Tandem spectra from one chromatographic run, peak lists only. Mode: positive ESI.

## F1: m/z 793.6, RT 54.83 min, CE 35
237.2 4.2,
267.2 2.6,
281.5 11.1,
282.3 2.9,
315.1 2.8,
338.5 2.3,
345.0 2.9,
356.0 2.9,
373.6 5.0,
406.2 12.4,
424.3 2.6,
428.6 2.6,
488.5 2.6,
489.5 7.8,
495.4 5.9,
500.6 7.3,
502.3 14.4,
511.3 4.8,
518.9 9.1,
537.4 16.4,
545.8 4.2,
553.6 17.5,
567.3 4.0,
583.2 2.7,
607.4 3.0,
609.1 2.5,
614.3 100.0,
681.8 2.9,
696.6 2.9,
707.8 7.9,
747.2 12.4,
776.3 3.5,
778.6 9.0

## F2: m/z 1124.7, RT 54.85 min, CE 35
995.6 6.4,
1038.6 2.8,
1066.6 100.0,
1067.7 2.4,
1096.7 4.0,
1106.7 24.4

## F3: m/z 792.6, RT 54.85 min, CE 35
222.3 4.9,
297.9 5.3,
335.5 9.0,
356.2 3.0,
365.3 3.2,
403.6 4.5,
429.3 7.4,
435.6 3.2,
464.2 6.5,
484.7 4.5,
517.5 7.8,
539.3 4.2,
544.4 3.8,
549.3 6.4,
553.5 100.0,
554.5 35.4,
567.4 17.9,
570.6 10.1,
585.6 8.4,
595.5 8.3,
613.3 69.2,
613.9 15.5,
631.0 9.6,
663.6 5.0,
729.2 2.9,
732.4 9.3,
733.6 4.1,
739.2 9.0,
742.2 7.0,
747.3 7.5,
756.1 4.1,
757.0 7.0,
758.8 16.4,
760.6 8.5,
772.6 3.4,
774.7 3.4

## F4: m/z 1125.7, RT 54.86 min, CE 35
950.7 2.2,
996.6 6.6,
1039.5 3.7,
1067.5 100.0,
1097.6 3.4,
1107.6 23.5

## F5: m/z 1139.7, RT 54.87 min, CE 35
1010.7 3.4,
1053.6 3.4,
1081.6 100.0,
1082.5 2.1,
1111.6 2.6,
1121.6 38.6

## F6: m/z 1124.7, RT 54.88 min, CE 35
864.4 2.6,
995.6 6.7,
1038.6 2.9,
1066.0 16.1,
1066.6 100.0,
1096.6 3.9,
1106.6 27.6

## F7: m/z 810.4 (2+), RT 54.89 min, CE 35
308.2 4.9,
456.2 2.6,
519.4 12.0,
533.3 9.8,
538.4 3.0,
666.1 17.6,
666.9 3.8,
680.0 74.8,
680.9 6.1,
683.1 2.1,
722.5 22.4,
723.4 2.8,
727.8 6.2,
736.3 100.0,
737.0 78.1,
788.2 22.4,
789.0 4.2,
793.2 10.8,
794.1 4.6,
994.4 7.6,
1065.4 9.2,
1066.4 5.4,
1164.5 21.9,
1165.5 13.1,
1166.5 2.1,
1221.6 14.4,
1222.6 5.5

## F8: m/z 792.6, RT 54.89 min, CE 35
241.1 4.1,
333.4 5.3,
335.2 7.2,
471.2 7.3,
502.5 3.7,
515.4 4.9,
529.6 4.4,
539.5 6.3,
553.8 100.0,
554.6 36.2,
613.4 35.0,
656.1 3.0,
683.0 3.0,
729.7 6.2,
732.2 3.3,
733.4 4.0,
741.1 3.7,
756.6 7.9,
774.1 2.4,
775.2 9.2

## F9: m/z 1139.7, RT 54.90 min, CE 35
1010.6 3.1,
1053.6 2.5,
1081.6 100.0,
1111.6 2.3,
1121.6 33.8

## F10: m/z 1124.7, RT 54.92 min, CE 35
995.6 8.4,
1038.6 3.8,
1065.8 16.7,
1066.6 100.0,
1067.7 2.5,
1096.7 4.9,
1106.5 29.8

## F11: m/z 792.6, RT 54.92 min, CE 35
281.2 4.6,
283.2 2.3,
319.4 2.8,
323.5 3.5,
335.3 3.7,
337.5 3.1,
357.3 2.9,
478.5 11.8,
479.2 8.2,
507.3 6.0,
515.3 4.5,
539.3 4.4,
541.5 4.0,
554.1 100.0,
557.4 6.6,
581.6 4.7,
595.5 7.9,
613.4 55.7,
614.1 3.4,
630.4 5.4,
632.4 2.5,
665.5 2.1,
696.1 7.1,
702.5 11.1,
703.5 3.6,
714.8 3.6,
725.6 3.9,
732.2 6.7,
732.8 3.1,
733.6 5.9,
742.6 5.3,
748.1 4.5,
750.7 2.8,
753.7 12.0,
772.4 4.4,
774.8 8.1

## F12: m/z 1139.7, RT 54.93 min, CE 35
1010.5 3.9,
1053.5 3.3,
1081.6 100.0,
1082.5 2.8,
1111.6 3.5,
1121.6 42.4

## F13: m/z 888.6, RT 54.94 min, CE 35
531.1 6.0,
532.2 8.4,
591.2 47.6,
592.2 100.0,
609.3 21.0,
610.3 34.2,
870.3 50.5

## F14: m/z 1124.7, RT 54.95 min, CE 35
995.6 6.0,
1038.6 4.0,
1066.5 100.0,
1096.7 4.0,
1106.6 24.1

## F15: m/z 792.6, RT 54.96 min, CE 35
295.4 4.2,
303.5 8.1,
312.4 6.1,
323.3 9.0,
325.3 2.2,
335.2 2.6,
359.8 4.9,
372.8 3.4,
396.2 2.9,
397.6 8.8,
439.3 3.8,
445.7 2.4,
455.8 5.3,
461.1 2.0,
470.4 23.3,
475.1 8.0,
479.0 4.5,
484.7 13.3,
493.4 3.4,
531.5 6.1,
554.0 100.0,
567.6 16.5,
581.6 2.3,
585.1 2.4,
609.3 7.0,
613.6 39.1,
634.6 2.8,
702.6 15.6,
718.4 2.5,
732.5 17.4,
733.8 4.8,
757.6 10.5,
772.7 2.0,
774.3 26.4,
775.5 2.5

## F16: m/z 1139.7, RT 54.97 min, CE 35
914.6 2.2,
1010.5 5.2,
1053.5 2.9,
1081.5 100.0,
1082.5 2.3,
1111.6 2.3,
1121.5 38.3

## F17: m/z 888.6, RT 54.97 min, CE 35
531.2 4.6,
532.3 5.3,
560.4 3.7,
591.2 68.5,
592.3 100.0,
609.3 15.8,
610.3 23.1,
870.4 51.6

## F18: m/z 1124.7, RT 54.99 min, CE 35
995.0 2.5,
995.6 5.6,
1038.8 2.7,
1066.5 100.0,
1096.7 3.3,
1106.6 24.9

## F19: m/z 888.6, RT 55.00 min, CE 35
531.4 7.4,
532.3 8.3,
560.3 3.3,
591.3 66.7,
592.3 100.0,
608.7 3.6,
609.3 27.6,
610.3 41.3,
869.9 8.5,
870.5 52.8

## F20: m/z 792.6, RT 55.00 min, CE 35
309.3 4.3,
330.9 4.9,
337.2 7.0,
355.1 4.3,
363.5 5.4,
432.9 6.7,
434.4 6.8,
443.2 3.0,
491.7 6.0,
501.6 3.1,
511.1 15.7,
517.9 3.0,
539.6 13.2,
549.4 6.8,
553.7 100.0,
554.5 40.6,
559.9 26.1,
567.3 10.7,
568.1 7.3,
581.6 3.6,
585.5 2.5,
591.3 9.7,
595.5 16.0,
612.9 3.0,
613.5 96.4,
681.6 4.5,
689.9 6.9,
732.2 16.4,
733.4 7.4,
734.0 4.9,
743.2 6.9,
757.5 2.3,
766.4 3.5,
774.3 28.2,
775.5 14.5

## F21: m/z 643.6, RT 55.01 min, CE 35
195.2 2.0,
234.2 3.2,
317.5 3.9,
322.5 4.9,
351.5 2.3,
371.0 2.3,
375.2 2.8,
389.1 2.3,
413.5 2.1,
421.2 3.9,
430.2 8.5,
431.3 31.4,
432.4 4.6,
436.3 2.8,
451.6 2.7,
466.3 2.3,
469.2 3.4,
478.1 10.3,
488.2 7.0,
506.3 2.8,
520.5 3.4,
583.5 2.8,
597.5 2.3,
599.1 9.8,
603.1 2.2,
615.5 3.7,
625.4 100.0,
626.3 10.8

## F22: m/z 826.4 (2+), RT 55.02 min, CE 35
554.0 10.1,
665.8 6.9,
674.0 9.2,
678.2 12.2,
680.5 9.1,
681.3 13.1,
682.3 8.3,
687.2 21.2,
688.2 14.5,
695.7 86.7,
696.5 23.7,
737.6 9.6,
738.6 21.3,
743.9 30.4,
745.0 8.8,
751.6 44.9,
752.4 100.0,
759.8 9.8,
761.0 9.2,
785.6 35.2,
794.2 41.1,
795.0 24.2,
801.3 10.7,
803.2 12.3,
804.1 14.8,
808.6 65.3,
809.5 28.0,
810.8 7.9,
1026.4 7.6,
1179.4 8.5,
1180.5 11.7,
1181.7 9.4,
1196.5 17.6,
1252.7 7.1,
1253.6 12.6,
1254.7 8.1

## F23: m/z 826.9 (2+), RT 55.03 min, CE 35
549.6 10.4,
557.5 10.9,
629.4 9.1,
642.4 9.4,
674.0 18.7,
679.9 8.4,
681.9 17.9,
686.1 19.4,
687.7 36.4,
696.0 100.0,
735.9 14.3,
738.9 26.8,
744.1 57.0,
751.2 15.5,
752.3 97.9,
753.0 56.5,
760.2 12.2,
760.9 15.0,
777.1 10.2,
785.7 63.3,
786.7 9.2,
794.5 81.2,
802.7 11.6,
804.1 29.8,
808.7 60.9,
809.5 37.1,
888.5 11.3,
993.6 8.5,
1010.6 7.6,
1097.4 8.6,
1162.6 12.6,
1180.8 38.1,
1181.8 11.1,
1196.6 12.7,
1238.7 7.5,
1253.4 9.2

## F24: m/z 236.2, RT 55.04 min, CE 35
86.2 100.0,
87.3 12.6

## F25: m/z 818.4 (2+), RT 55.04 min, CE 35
278.3 5.0,
308.3 3.9,
472.2 5.7,
553.4 7.4,
554.4 3.5,
571.3 4.0,
642.4 4.0,
665.8 10.5,
666.5 7.6,
674.0 5.6,
680.1 51.9,
681.3 4.3,
687.5 8.2,
699.2 4.4,
722.6 13.6,
730.3 5.3,
735.4 3.4,
736.5 59.9,
744.1 25.0,
745.0 11.2,
777.3 8.3,
778.1 57.2,
786.6 100.0,
801.1 23.9,
801.9 7.3,
808.3 8.4,
994.5 8.5,
1037.4 3.8,
1065.5 14.9,
1066.5 6.2,
1136.4 4.1,
1164.5 30.9,
1165.5 15.0,
1221.5 11.3,
1222.6 7.4,
1358.6 4.0

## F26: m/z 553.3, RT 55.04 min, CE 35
332.8 10.0,
396.3 13.5,
399.3 9.9,
420.8 9.4,
421.4 12.0,
425.9 45.2,
451.3 65.4,
457.0 50.2,
460.7 40.9,
466.4 36.1,
468.1 46.3,
473.1 11.9,
473.9 17.3,
481.1 30.5,
489.6 28.9,
490.6 13.0,
495.0 10.5,
496.6 13.6,
498.2 16.3,
504.6 16.4,
508.4 11.7,
510.7 15.1,
518.6 10.9,
519.6 13.1,
522.1 9.2,
527.6 40.0,
528.4 21.1,
529.5 29.0,
530.5 15.4,
532.1 11.2,
533.3 37.4,
534.2 17.0,
536.0 10.7,
538.5 38.8,
541.9 100.0,
543.3 11.2

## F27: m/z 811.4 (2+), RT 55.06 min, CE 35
666.2 12.8,
667.0 5.0,
679.8 8.2,
680.5 46.3,
722.8 9.9,
723.5 3.9,
728.2 4.2,
736.9 100.0,
737.9 5.6,
788.5 14.9,
793.5 9.1,
802.2 2.5,
995.4 3.3,
1065.5 2.0,
1066.5 6.7,
1164.7 8.8,
1165.5 11.8,
1166.5 3.4,
1221.4 2.2,
1222.5 8.6,
1223.6 2.6

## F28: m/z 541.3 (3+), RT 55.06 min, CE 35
491.3 10.6,
497.7 3.9,
509.6 6.8,
525.7 4.5,
680.0 5.2,
736.5 100.0,
737.4 3.1

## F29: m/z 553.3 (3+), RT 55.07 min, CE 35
425.8 19.1,
451.4 8.8,
457.1 26.3,
460.7 17.3,
468.1 10.6,
473.7 12.4,
481.4 21.1,
489.2 9.2,
510.6 9.8,
519.9 13.8,
527.7 16.6,
529.7 13.4,
531.9 9.4,
533.6 21.1,
538.3 11.7,
541.8 37.7,
575.4 55.2,
584.4 9.0,
621.8 26.0,
622.6 11.2,
630.2 8.7,
631.7 39.3,
632.5 43.6,
668.1 16.5,
676.5 34.9,
677.4 10.5,
680.4 13.2,
681.7 28.2,
690.3 100.0,
690.9 64.7,
693.2 9.6,
701.5 31.9,
732.8 25.2,
733.4 17.2,
746.8 31.2,
821.0 15.0

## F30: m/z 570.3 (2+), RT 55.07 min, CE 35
408.4 3.5,
449.1 2.9,
483.0 6.5,
491.8 3.7,
492.4 2.7,
506.1 8.4,
539.6 6.4,
541.5 100.0,
561.5 16.3,
872.4 2.1

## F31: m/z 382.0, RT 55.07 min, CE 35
313.9 100.0

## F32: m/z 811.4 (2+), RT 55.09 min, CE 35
308.3 3.8,
439.3 2.0,
456.2 2.6,
666.4 18.8,
680.3 55.7,
681.0 15.2,
723.0 18.6,
724.0 2.1,
728.1 9.1,
736.8 100.0,
737.5 27.0,
788.6 21.5,
793.4 4.3,
794.1 6.3,
801.8 2.6,
995.5 3.1,
1065.5 4.0,
1066.5 9.6,
1164.7 9.8,
1165.5 18.3,
1166.5 6.8,
1221.5 3.4,
1222.5 8.8

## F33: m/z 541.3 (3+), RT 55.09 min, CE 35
491.3 11.9,
497.8 5.7,
509.6 7.1,
525.8 3.4,
582.9 2.3,
679.9 3.9,
736.5 100.0,
737.4 2.2

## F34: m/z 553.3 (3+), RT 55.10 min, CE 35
425.8 25.5,
451.6 13.5,
457.1 21.4,
473.6 8.8,
481.1 12.1,
489.4 9.0,
490.6 11.3,
504.5 10.8,
519.5 8.0,
520.4 7.8,
527.9 9.8,
529.5 8.1,
532.4 9.9,
533.6 22.0,
538.5 13.1,
541.6 27.7,
542.6 11.3,
547.3 8.5,
575.4 29.8,
621.8 14.4,
622.4 9.4,
630.3 9.6,
631.1 8.3,
631.9 37.2,
632.9 8.7,
668.1 8.3,
676.3 19.6,
676.9 16.8,
681.5 10.2,
690.5 100.0,
691.3 12.4,
701.6 16.8,
733.0 23.4,
747.1 11.6,
747.9 10.1,
821.0 8.6

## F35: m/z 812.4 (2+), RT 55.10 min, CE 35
308.3 2.0,
456.2 2.4,
666.2 5.0,
667.2 23.3,
680.5 42.4,
681.4 53.7,
723.2 8.9,
723.9 11.2,
724.6 2.2,
728.1 4.1,
729.1 5.9,
737.1 60.6,
737.8 100.0,
738.4 23.1,
789.5 31.5,
794.3 8.1,
795.0 13.8,
803.0 4.3,
995.4 2.5,
996.5 2.4,
1066.5 4.3,
1067.5 6.9,
1068.5 4.0,
1164.5 2.5,
1165.6 15.9,
1166.5 11.8,
1167.6 16.2,
1168.5 3.2,
1222.5 5.4,
1223.5 6.4,
1224.6 5.4

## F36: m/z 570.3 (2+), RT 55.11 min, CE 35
408.2 2.1,
449.2 2.4,
483.0 5.1,
491.8 3.2,
505.8 5.3,
506.4 2.1,
539.3 4.7,
540.0 2.8,
541.5 100.0,
548.5 2.9,
561.5 14.7

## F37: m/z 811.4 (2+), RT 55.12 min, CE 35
308.1 2.4,
456.1 2.4,
538.3 2.1,
666.1 12.9,
667.0 2.6,
679.8 18.1,
680.5 38.9,
722.6 12.4,
727.7 4.1,
728.5 2.7,
736.7 100.0,
737.4 18.6,
788.2 15.0,
789.0 5.5,
792.9 2.7,
793.6 7.3,
801.7 2.4,
994.4 3.1,
995.5 3.1,
1065.4 5.5,
1066.5 5.1,
1164.5 10.5,
1165.5 12.8,
1166.5 3.9,
1221.5 4.7,
1222.5 5.8

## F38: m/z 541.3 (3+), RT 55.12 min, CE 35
456.3 2.2,
482.0 2.8,
491.5 13.3,
497.9 4.9,
509.8 8.3,
525.7 6.2,
582.9 3.8,
626.3 2.0,
680.0 6.9,
736.5 100.0,
737.5 6.1

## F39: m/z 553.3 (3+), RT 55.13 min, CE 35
425.7 16.7,
451.4 13.7,
457.2 18.8,
460.4 16.7,
466.4 8.9,
468.0 11.9,
481.2 18.1,
504.8 14.8,
519.7 9.6,
520.6 9.1,
527.5 20.9,
529.4 26.8,
532.5 10.4,
533.9 28.5,
538.4 8.8,
541.8 48.9,
547.7 20.5,
575.5 44.6,
576.4 11.4,
583.4 10.0,
621.7 21.7,
622.5 10.6,
630.4 10.8,
632.0 46.7,
633.1 18.8,
667.9 10.0,
668.8 9.3,
676.7 45.2,
677.7 12.5,
681.5 12.3,
682.6 14.1,
690.5 100.0,
691.4 21.2,
701.3 19.7,
733.0 34.9,
747.1 25.0

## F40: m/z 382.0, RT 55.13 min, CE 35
313.9 100.0

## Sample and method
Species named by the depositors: Spinacia oleracea
MS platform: LTQ-FT (Thermo Fisher Scientific)
This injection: cultivar: Kanaji; tissue: leaf; organism: Spinacia oleracea
Project: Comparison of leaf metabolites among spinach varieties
